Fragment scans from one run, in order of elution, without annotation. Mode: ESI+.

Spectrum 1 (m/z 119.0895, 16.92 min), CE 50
[42.857,436]
[63.124,443]
[63.393,417]
[72.081,546]
[73.084,1000]
[103.055,526]

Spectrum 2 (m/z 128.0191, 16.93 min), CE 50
[55.054,330]
[82.065,1000]
[100.076,255]

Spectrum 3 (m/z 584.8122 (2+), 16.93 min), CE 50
[129.102,264]
[182.002,212]
[187.106,330]
[194.673,309]
[228.426,1000]
[584.809,329]

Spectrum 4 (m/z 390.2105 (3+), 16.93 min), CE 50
[150.617,344]
[228.402,1000]
[228.434,961]
[468.190,348]

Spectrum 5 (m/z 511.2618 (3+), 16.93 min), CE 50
[152.939,100]
[228.406,1000]
[228.438,316]
[229.207,116]
[254.707,105]
[364.803,117]
[467.103,118]
[471.507,129]

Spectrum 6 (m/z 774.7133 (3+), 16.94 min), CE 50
[198.954,225]
[228.391,828]
[228.411,1000]
[228.470,341]
[228.527,309]
[252.308,230]
[928.637,257]
[1055.240,280]
[1284.467,274]
[2237.483,307]

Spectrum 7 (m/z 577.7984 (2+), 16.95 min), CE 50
[141.225,153]
[228.422,1000]
[252.751,150]
[292.117,156]

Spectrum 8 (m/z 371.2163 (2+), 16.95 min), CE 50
[84.081,884]
[110.072,559]
[129.102,318]
[181.355,210]
[195.088,278]
[228.399,559]
[228.431,1000]
[275.351,193]

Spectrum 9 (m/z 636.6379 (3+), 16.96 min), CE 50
[165.862,75]
[189.547,76]
[226.768,83]
[228.418,1000]
[229.338,81]
[922.123,87]

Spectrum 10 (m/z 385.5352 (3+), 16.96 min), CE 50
[135.525,402]
[228.401,566]
[228.431,1000]
[566.505,497]
[582.819,404]

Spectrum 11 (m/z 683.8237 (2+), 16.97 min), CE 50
[143.119,147]
[176.411,117]
[195.088,149]
[228.417,1000]
[242.016,129]
[435.208,152]
[486.246,182]
[573.279,139]
[1188.038,161]

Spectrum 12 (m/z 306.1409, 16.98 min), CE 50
[55.009,74]
[77.892,66]
[90.903,73]
[123.041,85]
[133.036,75]
[150.051,81]
[151.085,78]
[152.068,339]
[169.095,164]
[178.059,1000]
[180.062,139]
[189.838,64]
[251.134,103]
[280.162,303]

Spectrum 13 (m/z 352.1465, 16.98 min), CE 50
[70.065,167]
[78.390,226]
[94.134,167]
[101.291,162]
[108.312,168]
[139.737,167]
[171.709,156]
[228.424,1000]

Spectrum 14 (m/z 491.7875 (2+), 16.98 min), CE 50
[107.893,112]
[112.884,117]
[149.309,112]
[203.089,115]
[228.418,1000]
[673.801,122]

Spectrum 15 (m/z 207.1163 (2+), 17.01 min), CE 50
[65.133,70]
[70.065,116]
[74.690,73]
[101.004,79]
[110.071,296]
[228.410,1000]
[258.226,96]

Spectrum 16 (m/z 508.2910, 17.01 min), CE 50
[57.066,153]
[58.065,395]
[168.069,433]
[225.127,1000]

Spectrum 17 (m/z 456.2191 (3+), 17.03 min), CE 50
[201.084,306]
[228.419,1000]
[283.199,253]
[292.278,267]

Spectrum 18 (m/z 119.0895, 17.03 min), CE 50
[45.284,354]
[59.530,395]
[63.305,333]
[70.178,343]
[73.084,1000]
[92.287,373]

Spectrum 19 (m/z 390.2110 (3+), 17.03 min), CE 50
[129.102,231]
[228.416,1000]
[232.289,240]
[586.870,234]

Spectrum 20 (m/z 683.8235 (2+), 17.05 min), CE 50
[167.814,177]
[171.077,396]
[228.397,275]
[228.428,1000]
[325.879,203]
[873.105,225]

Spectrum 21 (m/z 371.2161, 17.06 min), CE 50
[75.816,297]
[84.081,916]
[105.297,358]
[110.071,397]
[143.367,342]
[219.831,375]
[228.421,1000]

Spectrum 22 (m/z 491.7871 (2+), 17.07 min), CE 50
[110.071,803]
[176.119,369]
[197.129,362]
[221.060,233]
[228.423,1000]
[303.359,247]
[337.268,246]
[369.219,357]
[411.768,400]
[562.762,250]
[942.460,296]

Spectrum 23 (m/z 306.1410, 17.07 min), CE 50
[104.112,72]
[105.076,73]
[141.933,54]
[169.095,184]
[178.059,1000]
[280.163,87]

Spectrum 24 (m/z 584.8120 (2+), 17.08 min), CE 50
[157.567,475]
[214.043,479]
[228.419,1000]
[409.291,638]
[584.819,648]

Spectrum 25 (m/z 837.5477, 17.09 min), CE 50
[170.907,1000]
[195.143,968]
[363.869,999]
[456.434,949]

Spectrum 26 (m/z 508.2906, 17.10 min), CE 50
[58.065,591]
[69.094,317]
[70.065,527]
[143.044,325]
[225.128,1000]

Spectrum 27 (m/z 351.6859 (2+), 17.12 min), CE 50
[87.270,580]
[107.733,594]
[190.667,645]
[228.411,1000]
[247.188,710]
[260.742,634]
[473.965,672]

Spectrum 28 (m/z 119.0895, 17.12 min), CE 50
[57.363,632]
[64.614,481]
[65.994,577]
[73.084,1000]
[77.870,483]
[80.377,466]

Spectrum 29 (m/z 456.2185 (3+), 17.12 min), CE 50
[199.180,155]
[228.417,1000]

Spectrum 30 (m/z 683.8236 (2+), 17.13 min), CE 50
[143.029,182]
[143.119,314]
[195.868,204]
[228.408,1000]
[299.784,201]
[485.747,371]
[573.291,385]

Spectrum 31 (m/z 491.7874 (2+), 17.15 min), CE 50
[110.072,938]
[176.119,443]
[188.955,380]
[197.130,484]
[228.419,1000]
[411.762,427]
[460.714,329]
[596.221,435]
[772.907,400]

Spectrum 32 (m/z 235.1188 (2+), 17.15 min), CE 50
[51.044,179]
[61.987,211]
[67.576,172]
[70.065,411]
[107.577,179]
[110.071,933]
[133.998,178]
[143.781,192]
[205.325,170]
[228.406,982]
[235.119,1000]
[249.840,166]
[350.841,201]
[352.246,177]

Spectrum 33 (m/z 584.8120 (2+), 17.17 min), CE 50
[228.417,1000]
[263.322,198]
[442.454,241]
[584.817,442]

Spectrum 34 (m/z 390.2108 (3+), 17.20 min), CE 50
[228.432,1000]
[329.143,855]
[519.303,819]
[723.631,887]

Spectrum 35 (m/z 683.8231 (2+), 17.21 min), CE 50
[160.273,118]
[182.895,100]
[191.800,129]
[207.118,114]
[228.396,245]
[228.427,1000]
[228.931,116]
[341.546,100]
[803.581,136]
[932.553,120]

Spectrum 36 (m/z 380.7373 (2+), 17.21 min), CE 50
[84.081,169]
[228.418,1000]

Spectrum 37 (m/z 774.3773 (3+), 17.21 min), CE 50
[171.027,237]
[228.418,1000]

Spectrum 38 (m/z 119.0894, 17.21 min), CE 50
[60.969,528]
[64.718,466]
[71.396,540]
[73.084,1000]
[98.793,581]
[103.054,717]

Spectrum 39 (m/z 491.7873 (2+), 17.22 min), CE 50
[110.071,592]
[175.321,376]
[176.120,474]
[178.393,441]
[228.417,1000]
[261.836,350]
[262.499,411]
[355.224,542]
[369.219,683]
[374.544,348]
[411.763,464]
[749.289,411]

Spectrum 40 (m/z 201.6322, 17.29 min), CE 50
[51.483,170]
[56.006,148]
[60.056,322]
[70.065,1000]
[83.484,141]
[88.386,136]
[107.682,140]
[159.376,137]

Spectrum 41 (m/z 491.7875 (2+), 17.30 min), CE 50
[110.071,161]
[165.153,69]
[197.128,73]
[228.398,524]
[228.431,1000]
[311.447,76]
[387.890,84]

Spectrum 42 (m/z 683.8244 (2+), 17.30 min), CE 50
[208.743,815]
[228.409,895]
[382.908,1000]
[837.445,807]
[1004.230,882]

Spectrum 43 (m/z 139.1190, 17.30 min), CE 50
[59.188,1000]
[61.379,708]
[74.224,692]
[98.023,901]

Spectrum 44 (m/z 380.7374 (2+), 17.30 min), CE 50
[84.081,676]
[91.503,156]
[93.727,152]
[127.497,155]
[228.398,290]
[228.428,1000]

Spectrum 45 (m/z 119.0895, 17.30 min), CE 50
[51.610,337]
[66.474,318]
[73.084,1000]
[103.054,478]

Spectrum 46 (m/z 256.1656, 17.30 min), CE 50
[84.081,704]
[127.087,600]
[197.129,697]
[211.144,1000]

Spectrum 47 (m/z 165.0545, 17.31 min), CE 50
[77.892,275]
[95.049,890]
[119.049,372]
[120.081,491]
[123.044,1000]

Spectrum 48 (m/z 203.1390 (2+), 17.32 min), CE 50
[65.786,169]
[84.081,910]
[86.097,515]
[100.689,170]
[114.889,170]
[127.409,194]
[176.540,218]
[228.401,933]
[228.433,1000]
[334.361,212]

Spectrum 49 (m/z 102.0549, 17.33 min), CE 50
[56.049,1000]
[102.055,146]

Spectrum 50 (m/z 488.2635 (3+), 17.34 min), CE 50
[220.344,69]
[228.418,1000]

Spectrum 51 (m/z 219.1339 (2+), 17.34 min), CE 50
[56.049,252]
[60.044,938]
[72.081,230]
[74.060,1000]
[84.081,317]
[86.096,616]
[86.605,150]
[173.128,243]
[228.401,311]
[228.428,501]
[333.149,200]
[402.446,196]
[403.432,162]

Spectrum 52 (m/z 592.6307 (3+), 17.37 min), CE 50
[214.561,88]
[227.495,78]
[228.412,1000]
[434.547,77]
[542.083,86]
[667.335,96]
[963.178,104]

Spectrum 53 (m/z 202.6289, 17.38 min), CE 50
[84.081,1000]
[86.096,168]
[90.386,128]
[93.716,99]
[115.766,120]
[159.582,106]
[183.160,145]

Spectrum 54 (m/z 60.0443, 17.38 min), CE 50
[42.034,96]
[43.018,424]
[60.044,1000]

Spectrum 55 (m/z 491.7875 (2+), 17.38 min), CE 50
[120.431,526]
[160.940,531]
[180.233,522]
[228.380,589]
[228.397,847]
[228.431,1000]
[228.449,692]
[411.761,583]
[535.230,567]
[703.359,549]

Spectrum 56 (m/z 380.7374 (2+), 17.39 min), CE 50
[84.081,1000]
[129.102,291]
[139.085,227]
[164.250,224]
[228.408,673]
[255.739,233]

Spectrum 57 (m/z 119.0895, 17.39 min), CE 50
[43.317,371]
[45.456,357]
[69.670,319]
[72.081,375]
[73.084,1000]
[78.619,348]

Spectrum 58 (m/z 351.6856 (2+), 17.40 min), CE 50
[86.060,246]
[128.663,229]
[134.972,241]
[146.048,244]
[176.722,247]
[228.420,1000]
[255.768,223]
[273.774,307]
[497.397,242]

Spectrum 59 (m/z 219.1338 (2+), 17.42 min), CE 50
[51.412,162]
[56.049,302]
[60.044,621]
[72.081,234]
[74.060,816]
[84.080,1000]
[86.096,497]
[90.422,147]
[108.526,158]
[117.296,141]
[132.102,154]
[136.077,134]
[228.410,518]
[228.435,139]

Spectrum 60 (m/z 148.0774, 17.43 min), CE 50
[56.049,332]
[84.045,1000]
[85.084,461]
[139.927,273]

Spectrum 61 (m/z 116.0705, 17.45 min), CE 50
[70.065,1000]
[116.071,226]

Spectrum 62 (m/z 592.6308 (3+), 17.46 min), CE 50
[161.851,158]
[228.417,1000]
[1190.135,161]
[1447.397,219]
[1699.142,201]

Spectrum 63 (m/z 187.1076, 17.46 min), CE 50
[70.065,1000]

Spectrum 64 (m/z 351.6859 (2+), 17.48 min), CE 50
[86.060,284]
[122.050,148]
[228.418,1000]
[458.574,183]

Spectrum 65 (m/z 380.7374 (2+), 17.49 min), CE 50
[84.081,1000]
[107.311,286]
[129.103,390]
[221.048,294]
[228.401,583]
[228.427,722]
[275.264,304]
[349.730,302]
[372.893,304]
[488.593,324]
[502.961,335]

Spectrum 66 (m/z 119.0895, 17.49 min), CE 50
[43.440,495]
[56.057,668]
[59.393,505]
[73.084,1000]

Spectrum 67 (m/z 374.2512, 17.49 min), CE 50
[70.065,863]
[84.081,1000]
[158.094,181]
[160.868,224]

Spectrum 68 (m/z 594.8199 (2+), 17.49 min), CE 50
[161.735,244]
[228.401,759]
[228.433,1000]
[285.726,239]

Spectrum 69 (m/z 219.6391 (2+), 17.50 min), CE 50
[56.050,54]
[60.044,66]
[74.060,136]
[78.764,32]
[84.081,1000]
[85.085,38]
[86.096,88]
[128.517,33]
[129.102,68]
[136.076,131]
[148.954,34]
[192.115,37]
[228.421,141]
[295.581,45]

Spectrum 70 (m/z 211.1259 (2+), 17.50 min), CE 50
[51.100,73]
[70.065,390]
[80.518,93]
[84.045,81]
[84.081,1000]
[86.096,97]
[98.060,468]
[111.055,107]
[124.123,69]
[129.426,72]
[136.076,87]
[151.184,83]
[228.401,265]
[228.433,295]

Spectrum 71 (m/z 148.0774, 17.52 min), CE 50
[57.034,344]
[84.044,1000]
[84.081,374]
[85.084,436]

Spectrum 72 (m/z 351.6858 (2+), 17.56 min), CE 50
[86.060,490]
[142.444,479]
[170.286,533]
[173.746,510]
[228.425,1000]
[318.340,551]
[359.313,528]
[539.682,548]
[646.361,602]

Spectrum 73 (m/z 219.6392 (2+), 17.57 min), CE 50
[56.049,58]
[57.523,47]
[60.044,107]
[66.149,47]
[72.080,54]
[72.804,51]
[73.385,55]
[74.060,121]
[84.081,1000]
[136.076,146]
[139.864,46]
[166.613,56]
[228.427,158]
[345.476,57]

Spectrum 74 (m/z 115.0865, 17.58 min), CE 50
[59.951,26]
[64.061,32]
[70.065,1000]
[115.087,113]

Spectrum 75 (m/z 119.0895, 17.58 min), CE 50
[42.552,353]
[53.024,420]
[53.501,407]
[72.081,403]
[73.084,1000]
[103.598,372]
[106.601,379]

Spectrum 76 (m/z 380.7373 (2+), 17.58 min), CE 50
[84.081,587]
[84.147,188]
[86.096,184]
[114.478,188]
[117.165,194]
[155.767,169]
[228.398,385]
[228.429,1000]
[420.855,182]
[535.527,168]
[736.938,186]

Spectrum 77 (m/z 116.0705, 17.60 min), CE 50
[70.065,1000]
[116.071,200]

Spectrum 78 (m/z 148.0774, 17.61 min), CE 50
[69.492,267]
[84.044,1000]
[84.081,254]
[85.084,378]
[105.487,245]

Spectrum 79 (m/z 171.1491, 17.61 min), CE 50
[46.065,1000]
[72.044,727]
[95.176,593]
[141.496,499]
[143.689,533]

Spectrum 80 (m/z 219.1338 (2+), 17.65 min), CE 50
[60.044,129]
[65.776,75]
[70.301,71]
[74.060,212]
[84.081,1000]
[85.185,73]
[86.097,184]
[90.796,74]
[91.055,78]
[95.663,77]
[136.076,85]
[180.724,74]
[228.422,250]
[353.562,83]

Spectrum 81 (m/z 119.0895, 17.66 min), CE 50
[46.830,350]
[49.049,280]
[72.977,339]
[73.084,1000]
[108.702,354]

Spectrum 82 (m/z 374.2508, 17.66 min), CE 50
[68.050,301]
[70.065,1000]
[84.081,675]
[157.106,291]

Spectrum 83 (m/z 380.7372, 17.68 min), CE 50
[84.081,1000]
[84.090,470]
[86.138,467]
[94.097,387]

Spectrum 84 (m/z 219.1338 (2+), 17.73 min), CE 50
[60.044,693]
[72.081,243]
[74.060,1000]
[84.081,525]
[86.097,668]
[89.040,209]
[98.102,201]
[111.720,205]
[132.102,323]
[143.028,209]
[158.343,216]
[228.413,837]
[279.392,198]
[297.907,222]

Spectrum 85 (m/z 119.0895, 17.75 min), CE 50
[40.189,486]
[57.531,582]
[73.084,1000]
[78.234,542]
[88.083,532]
[110.676,483]

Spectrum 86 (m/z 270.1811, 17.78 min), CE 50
[84.081,859]
[86.096,595]
[94.979,501]
[225.159,1000]

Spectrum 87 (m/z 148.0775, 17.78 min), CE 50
[49.197,304]
[50.483,325]
[52.288,378]
[79.206,308]
[84.045,1000]

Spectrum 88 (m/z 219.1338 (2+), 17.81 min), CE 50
[51.858,227]
[56.050,317]
[60.044,832]
[72.081,477]
[74.060,947]
[81.909,209]
[84.081,401]
[86.097,1000]
[91.261,255]
[149.293,221]
[228.406,542]

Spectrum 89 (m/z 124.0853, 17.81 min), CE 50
[42.894,456]
[60.566,437]
[124.087,1000]

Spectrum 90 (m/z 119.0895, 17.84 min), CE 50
[40.321,689]
[56.058,613]
[57.034,519]
[73.084,1000]

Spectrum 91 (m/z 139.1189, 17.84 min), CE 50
[70.065,771]
[92.110,1000]

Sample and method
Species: Escherichia coli
Instrument: Thermo Orbitrap Exploris 240
Material: culture supernatant
Strain: clinical isolate
Dose: 4x MIC
Time: 4 h
Study: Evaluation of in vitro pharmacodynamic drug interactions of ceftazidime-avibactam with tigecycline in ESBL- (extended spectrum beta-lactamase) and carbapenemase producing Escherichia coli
